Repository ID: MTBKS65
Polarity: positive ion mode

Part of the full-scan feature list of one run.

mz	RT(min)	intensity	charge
235.180	41.85	4.8e5	-
496.339	41.85	3.6e5	1
378.039	42.01	5.2e4	-
235.180	42.14	4.7e5	-
236.184	42.24	1.1e5	-
480.308	42.36	1.1e5	1
236.184	42.56	1.1e5	-
469.353	42.56	6.6e4	-
235.180	42.66	5.0e5	-
378.040	42.69	5.2e4	-
381.035	42.69	4.0e4	-
609.291	42.72	4.6e4	-
810.398	42.92	7.0e4	-
522.355	42.95	1.2e5	1
379.038	42.98	8.6e4	-
235.180	43.07	4.8e5	-
236.184	43.30	1.0e5	-
378.040	43.37	5.2e4	-
235.180	43.50	5.4e5	-
376.042	43.56	5.2e4	-
378.039	43.89	5.7e4	-
235.180	44.08	4.6e5	1
540.612	44.14	9.8e4	1
380.032	44.18	1.9e5	1
236.184	44.24	8.9e4	-
469.353	44.31	5.4e4	-
235.180	44.37	5.0e5	-
236.184	44.53	1.0e5	-
378.035	44.84	6.3e5	-
235.180	44.84	5.5e5	1
376.042	44.84	6.4e4	-
381.035	44.93	3.7e4	1
236.184	45.00	1.0e5	-
380.032	45.40	2.0e5	-
381.035	45.49	3.8e4	-
235.180	45.58	5.3e5	-
380.032	45.76	1.8e5	1
379.038	45.76	1.0e5	1
236.184	45.83	1.2e5	-
378.040	45.83	5.9e4	-
380.032	45.98	1.9e5	-
378.035	46.04	6.6e5	-
235.180	46.04	5.3e5	1
380.032	46.22	2.0e5	-
235.180	46.45	5.1e5	1
380.032	46.51	2.1e5	-
377.041	46.51	1.3e5	-
482.324	46.51	4.9e4	1
378.035	46.81	6.5e5	-
380.032	46.81	1.9e5	-
377.041	46.84	1.2e5	-
380.032	46.93	1.9e5	1
236.184	47.02	1.2e5	-
378.035	47.04	7.1e5	-
554.176	47.19	7.3e4	-
380.032	47.24	2.1e5	-
609.291	47.53	4.3e4	-
380.032	47.56	2.1e5	1
377.041	47.56	1.4e5	-
379.038	47.56	1.0e5	-
1123.716	47.59	4.7e4	-
524.371	47.65	4.9e4	-
381.035	48.04	4.0e4	1
380.032	48.15	2.1e5	-
378.035	48.18	7.2e5	-
378.035	48.26	7.3e5	-
235.180	48.29	5.7e5	1
380.032	48.29	2.2e5	1
381.035	48.45	5.2e4	-
381.035	48.56	3.8e4	-
235.165	48.76	4.5e4	-
381.035	48.81	4.5e4	1
378.035	48.87	6.9e5	-
235.180	48.98	6.0e5	1
308.000	49.06	3.9e4	-
380.032	49.09	2.2e5	-
236.184	49.09	1.3e5	-
235.165	49.09	4.7e4	1
378.035	49.12	7.6e5	-
1123.715	49.20	5.4e4	1
381.035	49.34	4.3e4	-
235.180	49.36	5.9e5	1
378.035	49.44	7.3e5	-
236.184	49.44	1.4e5	1
381.035	49.50	4.3e4	-
235.180	49.53	5.9e5	-
380.032	49.58	2.3e5	-
1123.715	49.61	5.7e4	-
726.344	49.75	5.2e4	-
235.165	49.78	3.8e4	-
378.035	49.88	7.9e5	-
235.180	49.88	6.0e5	-
380.032	49.88	2.2e5	1
377.041	49.88	1.4e5	-
236.184	49.99	1.4e5	-
235.165	50.13	4.3e4	-
378.035	50.16	7.6e5	1
378.035	50.29	7.8e5	-
235.180	50.29	5.9e5	-
380.032	50.38	2.4e5	1
235.180	50.40	6.4e5	-
377.041	50.40	1.5e5	-
379.038	50.40	1.2e5	-
1124.721	50.40	5.4e4	-
308.000	50.40	3.9e4	-
382.029	50.46	3.9e4	-
381.035	50.59	5.0e4	-
236.184	50.65	1.2e5	-
380.032	50.70	2.4e5	-
726.344	50.78	6.9e4	-
628.194	50.84	8.2e4	-
378.035	50.86	8.0e5	-
380.032	50.86	2.4e5	1
308.000	50.86	4.2e4	-
1066.641	50.92	4.8e4	-
380.032	51.03	2.4e5	1
430.371	51.03	4.0e4	-
236.184	51.05	1.4e5	-
378.035	51.16	7.7e5	-
235.180	51.16	6.3e5	-
1065.638	51.16	5.7e4	-
308.000	51.16	4.6e4	-
336.326	51.30	4.3e4	-
235.180	51.41	6.8e5	-
379.038	51.41	1.2e5	-
380.032	51.43	2.5e5	1
236.184	51.49	1.4e5	-
377.041	51.52	1.6e5	-
236.184	51.57	1.4e5	-
702.214	51.62	4.1e4	-
1123.679	51.65	1.2e6	-
378.035	51.65	9.7e5	-
235.180	51.65	7.3e5	1
380.032	51.65	2.7e5	1
308.000	51.68	5.1e4	-
609.270	51.76	4.6e4	-
666.603	51.81	3.9e4	-
380.032	51.84	2.6e5	1
379.038	51.84	1.3e5	-
643.588	51.84	5.0e4	1
309.997	51.84	4.2e4	-
377.041	51.87	1.8e5	-
1123.752	51.87	5.1e4	-
236.184	51.95	1.5e5	-
308.000	51.95	4.4e4	-
379.038	52.03	1.2e5	1
380.032	52.06	2.4e5	1
235.180	52.09	6.6e5	-
391.284	52.14	8.2e4	-
609.270	52.20	4.6e4	-
999.559	52.20	4.2e4	1
235.180	52.25	6.9e5	1
1125.686	52.25	2.9e5	1
391.284	52.25	1.1e5	1
380.032	52.28	2.3e5	-
379.038	52.28	1.1e5	-
1124.683	52.41	7.8e5	-
391.284	52.44	5.1e4	-
378.035	52.47	7.2e5	-
308.000	52.47	4.0e4	-
236.184	52.60	1.3e5	-
378.035	52.66	7.4e5	1
235.180	52.66	6.2e5	1
235.180	52.87	6.1e5	-
561.842	53.09	4.5e4	1
378.035	53.12	7.3e5	-
235.180	53.12	6.2e5	-
495.114	53.12	4.6e4	-
380.032	53.22	2.1e5	-
236.184	53.22	1.4e5	-
235.165	53.25	4.7e4	-
235.178	53.28	1.3e5	-
1140.657	53.28	9.4e4	1
308.000	53.33	4.3e4	-
378.035	53.36	7.5e5	-
1124.607	53.36	8.9e4	1
235.180	53.39	6.2e5	1
381.035	53.39	3.9e4	-
377.041	53.41	1.3e5	1
1139.653	53.49	1.4e5	-
726.325	53.49	1.0e5	1
726.344	53.49	6.5e4	1
726.360	53.52	8.2e5	1
380.032	53.57	2.0e5	-
377.041	53.57	1.3e5	-
493.117	53.60	4.0e4	-
377.041	53.65	1.3e5	-
236.184	53.73	1.0e5	-
495.114	53.73	4.1e4	-
380.032	53.76	2.1e5	-
378.035	53.79	6.6e5	-
381.035	53.92	4.1e4	-
378.035	54.00	7.3e5	-
235.180	54.00	6.0e5	-
380.032	54.00	2.1e5	-
377.041	54.00	1.4e5	1
1123.604	54.00	1.4e5	-
495.114	54.00	3.9e4	-
308.000	54.00	3.9e4	-
235.180	54.14	6.2e5	1
379.038	54.14	9.7e4	-
308.000	54.19	4.0e4	-
235.165	54.24	6.5e4	-
378.035	54.43	6.7e5	-
235.166	54.43	5.0e4	-
236.184	54.53	1.2e5	1
377.041	54.56	1.2e5	-
282.279	54.56	4.8e4	1
926.585	54.62	3.8e4	1
236.184	54.64	1.3e5	-
381.035	54.73	3.9e4	-
235.180	54.76	6.3e5	1
380.032	54.81	2.1e5	-
1124.721	54.84	5.1e4	-
378.035	54.92	7.2e5	-
540.612	55.03	6.0e5	3
188.016	55.03	4.7e4	-
376.038	55.06	1.7e6	1
235.180	55.06	8.1e5	1
380.032	55.06	4.9e5	1
810.900	55.06	1.7e5	1
1103.705	55.06	1.0e5	1
609.303	55.06	8.7e4	1
641.271	55.06	4.7e4	-
540.594	55.06	4.5e4	-
609.281	55.09	3.0e6	1
810.416	55.09	1.1e6	2
235.181	55.09	8.7e5	1
236.184	55.09	1.8e5	-
376.043	55.09	1.5e5	-
304.641	55.09	1.2e5	2
551.854	55.09	7.4e4	-
1360.763	55.09	6.9e4	2
188.020	55.09	6.8e4	1
625.276	55.09	6.5e4	-
189.018	55.09	5.2e4	-
378.018	55.09	5.2e4	-
376.021	55.09	5.2e4	-
546.279	55.09	3.9e4	-
304.646	55.09	3.7e4	-
1115.055	55.11	6.1e4	-
235.179	55.14	1.2e5	-
309.004	55.19	6.5e4	-
311.001	55.19	6.4e4	-
311.995	55.24	1.4e5	1
308.001	55.42	4.1e5	-
267.951	55.50	4.2e4	-
378.035	55.52	8.4e4	-
235.180	55.55	2.7e5	-
376.038	55.60	2.0e5	-
810.416	55.62	1.3e6	2
308.000	55.62	1.2e6	1
311.995	55.62	3.0e5	1
810.399	55.62	2.5e5	2
810.373	55.62	2.4e5	2
378.035	55.62	2.1e5	1
307.998	55.62	1.9e5	-
309.004	55.62	1.6e5	1
818.414	55.62	1.1e5	2
1217.557	55.62	1.0e5	1
304.641	55.62	9.2e4	2
551.352	55.62	7.8e4	2
1118.723	55.62	6.5e4	1
405.196	55.62	5.6e4	2
304.634	55.62	4.7e4	2
311.992	55.62	4.4e4	1
405.447	55.62	3.7e4	-
609.281	55.64	3.2e6	1
1101.699	55.64	4.9e5	1
235.180	55.64	4.7e5	1
540.612	55.64	1.9e5	3
265.954	55.64	1.2e5	-
267.951	55.64	1.0e5	-
625.276	55.64	6.4e4	1
1360.762	55.64	6.0e4	2
641.271	55.64	4.6e4	1
834.409	55.64	4.3e4	2
308.002	55.67	1.3e6	1
304.642	55.67	1.3e5	2
810.338	55.67	7.6e4	2
154.001	55.67	5.0e4	-
1114.555	55.67	4.3e4	2
304.636	55.67	4.0e4	2
235.181	55.74	1.6e5	-
235.181	55.84	1.7e5	-
376.038	56.07	5.8e4	-
311.001	56.07	4.0e4	-
378.035	56.33	5.3e4	-
309.004	56.33	4.0e4	1
235.180	56.39	1.5e5	-
376.038	56.39	5.9e4	-
